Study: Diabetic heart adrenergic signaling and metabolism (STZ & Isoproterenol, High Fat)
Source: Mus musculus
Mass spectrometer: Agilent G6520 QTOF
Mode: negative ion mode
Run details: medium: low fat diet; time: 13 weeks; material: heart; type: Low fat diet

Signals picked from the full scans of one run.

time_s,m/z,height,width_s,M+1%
1590,581.335,1.0e3,6,-
1591,290.889,8.5e2,17,-
1591,666.290,8.3e2,7,-
1591,504.263,7.4e2,10,-
1592,194.899,2.5e3,17,-
1592,432.242,1.4e3,22,-
1592,665.311,8.1e2,28,-
1593,486.227,8.1e2,13,-
1594,463.251,8.8e2,10,-
1594,618.312,7.5e2,11,-
1595,621.314,8.7e2,5,-
1595,684.313,7.3e2,9,-
1596,287.896,1.7e3,51,-
1596,501.243,1.0e3,33,-
1596,682.324,9.1e2,12,-
1596,674.332,8.4e2,15,-
1596,671.320,8.3e2,13,-
1596,638.313,7.8e2,11,-
1596,637.319,7.8e2,13,-
1596,683.328,7.7e2,10,-
1596,679.322,7.6e2,13,-
1596,462.252,7.6e2,9,-
1597,156.935,1.3e3,32,-
1597,661.339,1.2e3,22,-
1597,643.330,1.2e3,30,61
1597,591.304,1.2e3,12,-
1597,503.261,1.2e3,11,-
1597,268.887,1.1e3,36,-
1597,711.323,9.9e2,15,-
1597,477.255,9.4e2,8,-
1597,658.313,8.1e2,5,-
1597,681.326,7.9e2,11,-
1597,675.322,7.8e2,9,-
1597,677.322,7.5e2,6,-
1597,809.399,7.4e2,8,-
1597,713.328,7.4e2,15,-
1598,617.323,1.3e3,30,-
1598,663.330,1.1e3,9,-
1598,697.320,9.3e2,36,-
1598,715.337,8.3e2,21,58
